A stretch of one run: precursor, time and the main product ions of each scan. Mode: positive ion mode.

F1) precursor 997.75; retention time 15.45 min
997.78 | 66
980.89 | 4
979.76 | 18
961.68 | 5
953.56 | 3
939.72 | 93
926.78 | 10
925.67 | 31
910.82 | 3
909.74 | 14
897.80 | 3
836.72 | 15
835.69 | 75
763.50 | 3
528.42 | 7
527.30 | 100
509.46 | 6
468.41 | 5
467.23 | 50
437.41 | 29
407.31 | 35
365.29 | 12

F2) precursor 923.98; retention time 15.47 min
923.75 | 57
905.68 | 13
887.58 | 4
879.63 | 7
865.74 | 4
824.73 | 2
823.78 | 5
791.67 | 2
762.67 | 25
761.68 | 64
528.45 | 13
527.37 | 100
509.36 | 6
468.35 | 8
467.26 | 65
438.41 | 5
437.33 | 34
408.39 | 5
407.27 | 49
365.28 | 12
347.19 | 3
305.04 | 3

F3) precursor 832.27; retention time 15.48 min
814.70 | 55
813.69 | 33
796.73 | 6
795.79 | 3
788.66 | 9
787.55 | 6
772.71 | 100
771.61 | 8
769.68 | 3
754.76 | 20
753.53 | 3
745.68 | 3
736.80 | 3
727.71 | 3
714.76 | 5
713.82 | 2
700.72 | 4
698.70 | 9
682.62 | 2
304.15 | 4
286.26 | 24
283.29 | 2

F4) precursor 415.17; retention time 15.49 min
406.63 | 20
405.84 | 16
397.54 | 100
396.61 | 10
387.18 | 51
385.53 | 22
384.82 | 24
379.23 | 59
376.06 | 10
371.47 | 16
367.19 | 10
361.42 | 21
359.39 | 14
331.41 | 13
326.85 | 11
323.34 | 10
319.32 | 12
291.34 | 10
257.14 | 16
223.28 | 15
159.24 | 10
145.00 | 10

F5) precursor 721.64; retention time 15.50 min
703.62 | 100
685.62 | 6
677.51 | 3
663.60 | 7
662.56 | 2
661.47 | 56
659.70 | 4
643.66 | 5
631.50 | 42
603.65 | 3
589.59 | 5
485.54 | 3
467.54 | 8
449.32 | 4
413.30 | 4
395.53 | 3

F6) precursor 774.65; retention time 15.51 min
756.55 | 19
731.48 | 4
730.56 | 20
714.57 | 7
713.61 | 11
705.57 | 14
684.76 | 4
613.54 | 3
513.53 | 19
495.44 | 28
477.51 | 4
453.40 | 71
435.44 | 100
425.38 | 3
417.32 | 21
395.37 | 4
377.45 | 4
365.41 | 3
363.48 | 4
361.38 | 4
262.16 | 35
244.16 | 14

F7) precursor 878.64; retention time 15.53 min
860.64 | 75
842.59 | 17
834.68 | 100
819.72 | 4
818.65 | 31
816.79 | 9
800.46 | 11
774.67 | 8
756.66 | 6
671.56 | 5
660.65 | 17
642.68 | 35
513.39 | 4
453.32 | 6
435.52 | 13
417.57 | 8
381.45 | 8
363.46 | 5
348.34 | 13
332.28 | 4
330.35 | 9
304.07 | 8

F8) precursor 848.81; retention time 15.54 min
831.70 | 3
830.66 | 100
812.71 | 22
805.55 | 3
804.71 | 10
803.94 | 3
790.78 | 6
789.79 | 9
788.66 | 71
770.68 | 16
752.72 | 9
730.76 | 5
716.76 | 5
700.72 | 3
698.76 | 5
435.53 | 3
417.49 | 3
381.38 | 3
318.31 | 16
301.24 | 3
300.27 | 10
286.26 | 3

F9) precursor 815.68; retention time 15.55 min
803.56 | 3
797.58 | 30
792.70 | 2
779.40 | 5
771.65 | 14
757.76 | 2
755.71 | 44
754.82 | 4
746.63 | 100
745.82 | 22
737.81 | 5
711.56 | 2
704.64 | 3
686.71 | 36
685.83 | 15
628.65 | 2
435.53 | 3
285.19 | 23
267.21 | 36
249.23 | 2

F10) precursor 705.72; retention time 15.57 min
705.54 | 11
688.77 | 11
687.59 | 92
676.32 | 7
673.67 | 7
669.78 | 7
661.61 | 30
647.69 | 10
646.62 | 10
645.50 | 35
643.59 | 13
632.50 | 23
631.49 | 100
615.46 | 11
587.69 | 6
573.48 | 8
543.56 | 18
525.45 | 15
471.34 | 57
469.55 | 7
451.49 | 10
347.11 | 23

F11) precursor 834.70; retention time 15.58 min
817.62 | 10
816.69 | 100
798.77 | 11
790.68 | 10
775.70 | 2
774.66 | 93
772.66 | 3
761.66 | 4
756.66 | 7
738.64 | 2
716.67 | 3
702.72 | 3
673.70 | 2
435.52 | 3
365.33 | 10
364.72 | 2
305.20 | 3
304.23 | 6
288.20 | 3
287.27 | 7
286.24 | 14

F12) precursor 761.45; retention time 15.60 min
743.54 | 100
725.68 | 3
717.65 | 75
716.75 | 3
701.69 | 5
699.60 | 26
675.63 | 2
657.73 | 8
639.64 | 7
543.61 | 26
525.59 | 13
507.56 | 5

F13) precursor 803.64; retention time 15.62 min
803.59 | 2
785.59 | 37
759.59 | 100
743.68 | 7
741.66 | 22
729.74 | 3
725.68 | 2
717.75 | 4
699.67 | 17
681.57 | 7
641.61 | 4
585.59 | 72
567.56 | 6
525.54 | 8

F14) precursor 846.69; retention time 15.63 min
828.67 | 100
810.73 | 6
803.63 | 3
802.58 | 8
788.90 | 4
787.80 | 5
786.63 | 43
784.69 | 6
768.77 | 10
760.54 | 3
758.70 | 4
750.62 | 2
728.55 | 2
727.63 | 3
714.76 | 6
696.62 | 13
678.63 | 3
558.49 | 2
445.32 | 2
334.30 | 2
318.27 | 6
300.18 | 15

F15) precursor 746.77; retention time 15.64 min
729.66 | 2
728.66 | 100
710.54 | 7
703.74 | 3
702.59 | 29
687.56 | 4
686.67 | 13
684.56 | 7
659.49 | 4
642.50 | 14
584.40 | 5
528.57 | 3
485.54 | 2
467.43 | 4
449.47 | 5
262.31 | 2
244.27 | 3

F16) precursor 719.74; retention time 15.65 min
702.54 | 4
701.61 | 100
661.55 | 11
660.58 | 4
659.61 | 41
641.64 | 5
601.49 | 4
587.48 | 5

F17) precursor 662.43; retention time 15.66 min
644.60 | 36
626.52 | 4
618.19 | 4
604.54 | 5
602.60 | 100
601.54 | 10
584.53 | 10
512.38 | 10
511.38 | 6
494.65 | 16
470.47 | 7
454.74 | 3
452.49 | 39
451.38 | 9
434.49 | 29
433.58 | 7
416.56 | 14
398.37 | 5
378.29 | 5
350.42 | 5
258.24 | 4
243.96 | 3

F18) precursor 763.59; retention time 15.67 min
745.59 | 96
734.87 | 2
727.64 | 6
719.60 | 100
705.49 | 13
703.71 | 13
701.57 | 36
699.54 | 3
687.61 | 3
685.42 | 6
677.64 | 5
659.68 | 11
641.70 | 3
631.49 | 3
601.60 | 4
545.54 | 17
544.58 | 5
527.55 | 14
509.46 | 4
467.47 | 3
449.58 | 6
431.42 | 4

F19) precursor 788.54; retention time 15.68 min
770.66 | 100
770.04 | 11
752.75 | 14
744.56 | 68
730.74 | 7
728.62 | 24
727.83 | 5
726.76 | 5
710.76 | 12
710.11 | 3
702.58 | 6
700.73 | 6
692.67 | 7
684.69 | 46
683.65 | 3
670.64 | 4
656.50 | 9
570.56 | 4
552.67 | 4
431.46 | 4
286.24 | 11
244.15 | 6

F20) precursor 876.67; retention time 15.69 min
858.70 | 28
857.91 | 5
840.72 | 6
832.62 | 100
816.74 | 12
815.82 | 3
814.82 | 10
798.63 | 8
790.81 | 8
772.77 | 6
754.71 | 5
736.68 | 4
451.45 | 3
445.39 | 5
433.53 | 7
415.36 | 3
379.40 | 3
348.24 | 14
330.29 | 8
304.25 | 32
286.08 | 9
261.15 | 2

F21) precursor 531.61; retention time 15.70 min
513.46 | 4
501.27 | 10
411.46 | 4
369.43 | 12
352.47 | 5
351.36 | 100
203.15 | 6

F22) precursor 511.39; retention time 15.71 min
502.06 | 4
493.46 | 60
475.44 | 10
451.44 | 100
433.48 | 88
423.58 | 4
415.52 | 24
405.40 | 21
397.35 | 39
395.45 | 13
387.47 | 8
379.34 | 12
377.53 | 5
375.27 | 5
367.34 | 4
361.37 | 5
349.44 | 5
335.42 | 5
285.22 | 16
257.26 | 4
235.20 | 5
217.16 | 5

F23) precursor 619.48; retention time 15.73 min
601.49 | 43
583.54 | 100
561.58 | 6
547.60 | 4
543.55 | 20
529.48 | 85
487.53 | 10
469.45 | 14
451.47 | 72
439.29 | 3
433.48 | 47
415.62 | 14
414.89 | 3
411.50 | 9
397.47 | 14
393.50 | 3
391.39 | 3
381.40 | 3
379.30 | 7
363.32 | 4
347.47 | 5
309.37 | 4

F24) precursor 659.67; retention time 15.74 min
659.70 | 32
642.59 | 6
641.56 | 100
631.23 | 5
629.65 | 9
623.62 | 28
615.62 | 5
601.52 | 6
599.60 | 42
581.63 | 16
545.46 | 4
543.54 | 20
527.57 | 10
510.77 | 5
509.54 | 18
497.25 | 6
491.59 | 12
479.51 | 10
467.39 | 8
449.41 | 16
431.50 | 16
413.41 | 6

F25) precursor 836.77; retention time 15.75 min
819.85 | 8
818.71 | 100
804.67 | 7
800.96 | 4
800.33 | 8
792.76 | 45
778.85 | 7
777.72 | 5
776.86 | 77
776.23 | 22
774.72 | 9
758.61 | 9
746.74 | 5
732.68 | 5
718.69 | 5
704.70 | 7
675.67 | 4
674.84 | 7
306.25 | 5
305.16 | 5
304.33 | 12
286.28 | 11

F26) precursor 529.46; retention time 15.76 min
520.65 | 5
519.95 | 10
511.34 | 100
499.07 | 7
493.47 | 29
485.80 | 4
469.51 | 67
468.89 | 8
463.53 | 3
451.36 | 61
445.49 | 5
441.36 | 4
439.13 | 4
433.42 | 42
415.51 | 15
397.47 | 16
395.42 | 4
379.40 | 15
377.47 | 4
361.36 | 4
351.42 | 12
349.36 | 4

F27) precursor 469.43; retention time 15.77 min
451.38 | 100
447.17 | 5
441.48 | 8
438.91 | 7
437.36 | 3
433.48 | 44
425.21 | 4
423.44 | 4
415.57 | 9
411.43 | 4
397.44 | 12
393.45 | 7
381.29 | 7
379.40 | 14
371.25 | 5
367.24 | 6
363.53 | 4
361.43 | 7
353.35 | 9
345.40 | 4
255.28 | 4
213.39 | 3

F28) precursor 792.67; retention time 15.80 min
774.59 | 100
756.75 | 16
748.82 | 18
734.82 | 4
732.56 | 20
730.62 | 4
716.65 | 4
714.56 | 12
656.61 | 6
651.60 | 2
612.65 | 10
513.38 | 18
495.45 | 14
453.39 | 13
435.55 | 19
434.69 | 3
433.52 | 3
417.59 | 4
395.44 | 3
381.49 | 4
262.07 | 13
244.23 | 4

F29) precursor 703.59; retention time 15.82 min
685.54 | 16
667.44 | 2
659.49 | 25
645.70 | 2
643.55 | 100
642.77 | 15
641.53 | 5
631.66 | 2
625.66 | 4
585.56 | 3
571.54 | 3
485.50 | 2
467.50 | 6
449.40 | 4
431.41 | 2

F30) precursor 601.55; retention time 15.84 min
583.45 | 70
565.57 | 12
541.57 | 7
469.57 | 100
451.50 | 87
433.48 | 69
423.52 | 6
415.53 | 18
397.31 | 12
393.22 | 6
381.31 | 6
379.49 | 7
377.35 | 7
363.36 | 8
349.47 | 6
345.46 | 9
335.36 | 11
311.36 | 6
293.37 | 6
287.28 | 7
269.21 | 10
251.35 | 10

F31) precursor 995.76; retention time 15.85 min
995.73 | 53
978.76 | 4
977.70 | 21
968.76 | 12
967.69 | 36
949.68 | 4
924.70 | 4
923.73 | 19
909.72 | 12
907.77 | 7
893.66 | 14
867.78 | 4
834.79 | 14
833.63 | 70
783.60 | 6
528.38 | 7
527.32 | 100
509.36 | 7
467.30 | 57
437.29 | 36
407.28 | 47
365.33 | 12

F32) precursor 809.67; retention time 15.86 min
809.64 | 3
791.69 | 49
777.50 | 2
773.81 | 30
765.68 | 22
751.69 | 5
749.66 | 7
747.74 | 5
731.48 | 3
723.57 | 3
719.69 | 16
689.49 | 4
647.67 | 33
630.72 | 3
629.68 | 100

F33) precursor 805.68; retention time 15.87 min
787.60 | 91
769.63 | 7
761.63 | 100
747.68 | 4
745.50 | 6
743.68 | 41
727.78 | 3
725.58 | 3
719.64 | 3
701.67 | 12
683.60 | 7
625.61 | 2
587.60 | 10
586.89 | 3
569.57 | 9
551.56 | 5

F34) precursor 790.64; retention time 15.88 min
772.65 | 100
771.99 | 8
754.62 | 9
746.52 | 6
732.60 | 6
730.64 | 24
718.62 | 6
714.66 | 4
712.69 | 15
694.68 | 2
511.49 | 2
469.47 | 5
451.55 | 6
433.43 | 3
262.21 | 5
244.21 | 5

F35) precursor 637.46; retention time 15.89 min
628.10 | 17
619.43 | 100
601.55 | 26
547.45 | 50
529.26 | 4
519.12 | 4
487.46 | 8
469.52 | 15
459.51 | 4
451.68 | 15
450.94 | 5
441.55 | 4
433.43 | 7
415.47 | 17
411.37 | 4
406.44 | 4
397.46 | 13
393.49 | 4
379.43 | 23
375.42 | 6
289.36 | 4
285.31 | 4

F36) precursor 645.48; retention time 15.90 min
627.54 | 12
585.51 | 73
567.56 | 100
549.63 | 2
531.49 | 21
529.55 | 6
513.48 | 6
495.45 | 2
453.48 | 55
435.48 | 44
430.45 | 6
417.45 | 20
400.39 | 3
399.43 | 12
381.53 | 3
241.21 | 3

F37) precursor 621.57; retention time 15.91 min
603.53 | 39
585.60 | 22
549.35 | 100
531.50 | 9
489.58 | 6
471.49 | 12
453.52 | 62
435.41 | 55
417.48 | 21
403.44 | 6
399.31 | 23
395.54 | 20
381.41 | 44
377.46 | 20
363.49 | 23
359.45 | 7
349.38 | 6
345.44 | 6
289.34 | 20
287.25 | 9
271.18 | 26
253.30 | 25

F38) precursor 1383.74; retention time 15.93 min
1365.03 | 18
1350.59 | 5
1339.16 | 7
1322.59 | 4
1280.06 | 10
1220.94 | 7
1185.91 | 4
1157.39 | 6
1149.41 | 5
1089.69 | 5
1071.13 | 4
1029.44 | 7
1012.54 | 6
730.61 | 6
704.67 | 100
703.54 | 86
702.60 | 86
701.69 | 74
644.45 | 5
643.72 | 10
642.64 | 12
641.73 | 5

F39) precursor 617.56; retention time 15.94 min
599.50 | 100
581.48 | 21
527.49 | 70
485.46 | 50
467.51 | 83
459.45 | 8
449.42 | 95
431.50 | 30
397.39 | 10
395.45 | 41
383.45 | 47
379.39 | 33
377.39 | 19
365.39 | 32
361.45 | 10
351.41 | 10
347.40 | 6
337.39 | 9
333.37 | 8
309.24 | 16
293.13 | 7
291.34 | 14

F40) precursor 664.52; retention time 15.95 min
646.57 | 32
604.50 | 100
586.50 | 45
585.56 | 5
568.53 | 9
550.52 | 22
549.68 | 9
532.58 | 4
514.50 | 2
496.53 | 3
472.40 | 4
454.56 | 15
453.32 | 7
436.50 | 13
435.49 | 6
418.42 | 9
417.42 | 2
400.47 | 3
382.53 | 2
269.24 | 3

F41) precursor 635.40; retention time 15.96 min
617.48 | 16
607.48 | 24
589.51 | 8
575.26 | 2
563.36 | 5
475.55 | 42
474.95 | 3
467.57 | 3
457.38 | 100
439.41 | 40
437.59 | 2
421.48 | 12
403.49 | 8
399.41 | 5
385.47 | 11
381.52 | 4
367.40 | 12
363.47 | 3
349.40 | 3
273.32 | 3
255.25 | 4

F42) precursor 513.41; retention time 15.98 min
504.18 | 12
495.47 | 45
491.16 | 7
483.55 | 12
482.72 | 17
481.11 | 8
474.11 | 7
459.61 | 5
455.55 | 14
453.47 | 91
451.54 | 7
440.16 | 5
435.36 | 100
417.60 | 13
410.06 | 7
399.55 | 26
381.44 | 9
379.35 | 6
367.52 | 5
351.36 | 51
347.33 | 8
333.27 | 5

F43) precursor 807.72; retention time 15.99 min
807.59 | 5
789.59 | 100
771.78 | 17
763.74 | 93
762.91 | 8
761.70 | 5
750.60 | 9
749.67 | 98
748.69 | 6
747.47 | 17
745.76 | 40
744.88 | 5
729.76 | 6
721.68 | 4
719.62 | 40
703.73 | 12
685.71 | 8
645.61 | 12
627.55 | 31
589.69 | 8
588.10 | 4
571.43 | 7

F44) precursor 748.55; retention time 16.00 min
730.58 | 100
712.63 | 7
707.50 | 4
704.74 | 16
703.82 | 6
690.66 | 5
688.62 | 42
687.54 | 4
686.63 | 5
670.72 | 4
644.65 | 6
530.62 | 5
512.58 | 4
494.66 | 3
470.58 | 3
469.49 | 4
452.50 | 4
451.62 | 6
434.38 | 5
433.44 | 4
416.48 | 3

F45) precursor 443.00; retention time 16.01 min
438.04 | 19
434.12 | 100
433.24 | 45
425.38 | 26
424.35 | 47
413.69 | 20
412.55 | 83
411.93 | 30
400.30 | 37
399.23 | 18
386.75 | 20
380.28 | 17
375.38 | 25
370.01 | 40
368.97 | 88
366.41 | 16
353.82 | 15
333.89 | 16
333.07 | 16
311.11 | 21
300.48 | 19
208.08 | 18

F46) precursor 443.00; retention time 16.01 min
443.29 | 12
434.53 | 20
433.86 | 70
429.29 | 10
425.44 | 27
424.49 | 44
421.16 | 10
420.51 | 10
413.04 | 53
412.22 | 50
407.31 | 13
404.10 | 21
399.72 | 13
399.06 | 12
396.58 | 12
387.04 | 12
384.72 | 11
376.54 | 11
369.81 | 32
368.91 | 100
354.81 | 10
351.79 | 11

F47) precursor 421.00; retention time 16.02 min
421.37 | 6
411.60 | 31
403.41 | 24
402.54 | 39
398.64 | 100
391.01 | 32
389.57 | 7
388.32 | 6
377.53 | 59
376.64 | 19
370.60 | 16
368.96 | 14
363.49 | 12
361.37 | 9
352.31 | 7
335.35 | 12
332.65 | 6
328.40 | 6
320.92 | 14
313.57 | 8
301.69 | 6
229.17 | 5

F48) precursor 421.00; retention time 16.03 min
411.95 | 23
411.29 | 13
406.66 | 10
405.36 | 28
403.45 | 30
402.35 | 16
399.53 | 8
398.63 | 100
390.91 | 46
388.15 | 19
378.07 | 18
377.14 | 22
368.90 | 14
361.37 | 13
356.20 | 24
349.66 | 9
344.55 | 11
343.27 | 20
319.32 | 9
314.81 | 15
287.59 | 8
283.31 | 9

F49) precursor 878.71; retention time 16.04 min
860.75 | 47
859.88 | 33
842.70 | 11
834.67 | 100
833.76 | 31
818.61 | 20
816.77 | 12
800.78 | 11
792.68 | 18
791.80 | 8
513.55 | 13
495.44 | 18
471.56 | 8
453.40 | 63
435.50 | 97
417.45 | 22
399.35 | 8
381.36 | 10
348.24 | 90
330.27 | 23
304.16 | 38
286.26 | 8

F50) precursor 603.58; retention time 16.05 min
585.44 | 100
567.60 | 9
531.52 | 8
471.45 | 56
453.60 | 100
452.92 | 16
435.46 | 76
425.53 | 4
423.38 | 5
417.48 | 21
399.42 | 17
381.60 | 9
377.53 | 7
355.35 | 6
313.43 | 4
289.22 | 24
271.37 | 23
269.27 | 6
253.26 | 22
243.15 | 7
211.14 | 4
199.29 | 5

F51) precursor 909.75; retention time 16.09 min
909.69 | 65
891.68 | 9
865.68 | 8
849.77 | 2
748.66 | 17
747.62 | 83
528.32 | 10
527.35 | 100
509.43 | 8
468.35 | 6
467.30 | 62
438.44 | 4
437.36 | 37
408.40 | 4
407.30 | 53
365.23 | 11
347.35 | 4
305.07 | 3

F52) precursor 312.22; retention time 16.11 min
312.23 | 18
303.78 | 66
298.53 | 12
297.32 | 100
296.60 | 19
294.66 | 21
292.02 | 39
290.73 | 15
283.93 | 51
282.34 | 7
280.54 | 8
262.24 | 26
257.33 | 19
250.46 | 11
246.64 | 28
244.82 | 11
243.56 | 24
242.20 | 27
240.99 | 7
159.10 | 7
157.16 | 7
118.78 | 8

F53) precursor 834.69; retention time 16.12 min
817.77 | 3
816.62 | 97
798.76 | 8
790.76 | 17
777.69 | 2
776.66 | 4
774.74 | 100
773.81 | 8
772.62 | 8
758.78 | 9
756.71 | 13
746.66 | 3
730.56 | 2
716.57 | 3
702.51 | 4
698.72 | 9
673.81 | 3
495.35 | 2
453.64 | 2
435.50 | 4
304.28 | 5
286.04 | 3

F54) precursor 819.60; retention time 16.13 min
819.79 | 2
801.57 | 100
787.63 | 4
783.48 | 7
775.55 | 47
761.75 | 8
759.56 | 19
757.71 | 19
745.67 | 2
733.67 | 4
715.56 | 10
703.58 | 2
701.57 | 3
697.57 | 3
669.60 | 3
657.63 | 4
641.74 | 3
639.58 | 4
601.66 | 3
583.47 | 5
565.51 | 2

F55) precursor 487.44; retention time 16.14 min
469.54 | 100
464.28 | 5
463.53 | 11
457.18 | 6
451.50 | 48
447.03 | 6
446.03 | 77
443.77 | 5
433.40 | 23
415.35 | 47
413.48 | 12
411.29 | 11
403.42 | 5
397.45 | 32
395.42 | 5
393.35 | 5
379.53 | 17
363.40 | 6
339.43 | 5
335.49 | 6
325.25 | 4
305.30 | 5

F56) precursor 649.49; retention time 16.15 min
631.46 | 60
619.55 | 4
617.52 | 6
613.46 | 13
605.57 | 4
595.66 | 4
575.38 | 23
557.68 | 14
501.50 | 42
487.40 | 85
469.41 | 100
451.43 | 36
439.50 | 4
433.43 | 33
415.49 | 6
413.49 | 81
412.87 | 8
395.40 | 54
377.56 | 15
363.36 | 5
339.22 | 16
321.40 | 19

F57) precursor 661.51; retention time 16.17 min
643.58 | 14
625.47 | 2
617.61 | 3
603.57 | 2
602.62 | 3
601.57 | 100
583.63 | 12
547.43 | 6
529.46 | 3
511.57 | 12
493.46 | 9
475.46 | 4
469.64 | 5
451.47 | 32
433.50 | 26
415.39 | 11
405.60 | 2
397.49 | 3
395.47 | 3
377.52 | 4
359.45 | 2
335.40 | 2

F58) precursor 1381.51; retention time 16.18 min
1362.42 | 8
1337.11 | 100
1320.97 | 11
1294.98 | 9
1216.55 | 13
1126.96 | 7
1058.85 | 15
996.08 | 14
979.01 | 7
923.91 | 13
881.71 | 13
819.85 | 10
806.55 | 13
748.80 | 9
742.73 | 13
705.63 | 7
699.36 | 23
683.79 | 11
674.85 | 26
660.34 | 14
565.83 | 8
431.55 | 37

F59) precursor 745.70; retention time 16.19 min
727.57 | 100
709.68 | 7
701.68 | 60
685.58 | 17
683.67 | 14
667.59 | 3
659.55 | 2
641.57 | 7
623.74 | 3
527.50 | 11
509.58 | 8
491.50 | 5
449.49 | 3

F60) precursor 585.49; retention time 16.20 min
567.43 | 30
557.65 | 3
549.58 | 4
541.51 | 2
531.59 | 3
525.42 | 31
513.55 | 2
453.44 | 100
435.47 | 36
417.47 | 13
407.62 | 2
403.32 | 2
399.46 | 2
365.50 | 3
363.30 | 2
271.22 | 2
253.33 | 4
247.24 | 3
233.13 | 3

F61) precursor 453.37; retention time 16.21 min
435.43 | 100
425.49 | 13
417.45 | 18
399.52 | 4
383.49 | 8
381.45 | 10
379.49 | 4
365.47 | 10
363.40 | 5
351.31 | 5
347.54 | 5
337.38 | 8
333.44 | 6
275.52 | 6
253.16 | 7
247.28 | 6
233.23 | 6
199.18 | 4
189.11 | 5
187.19 | 4
185.22 | 5
161.12 | 5

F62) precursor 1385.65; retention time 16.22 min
1366.98 | 3
1303.53 | 4
732.85 | 2
704.75 | 100
703.67 | 93
686.25 | 2
644.67 | 12

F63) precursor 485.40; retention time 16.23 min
475.93 | 19
468.75 | 7
467.49 | 100
455.00 | 35
453.70 | 8
451.24 | 12
449.48 | 24
444.07 | 35
441.19 | 12
439.55 | 10
415.54 | 7
413.51 | 11
401.41 | 25
397.15 | 19
395.46 | 55
372.14 | 17
325.12 | 10
293.38 | 14
281.55 | 8
249.23 | 8
201.24 | 9
157.00 | 11

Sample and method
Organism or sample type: Actaea racemosa
MS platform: LTQ XL
Preparation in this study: Plant material and supplements extracted; some extracts fractionated by water-methanol steps; analysed by LC-MS/MS on an LTQ XL.
Material: seed extract
Study: Analysis of botanicals and botanical supplements by LC-MS/MS-based molecular networking: approaches for annotating plant metabolites and authentication
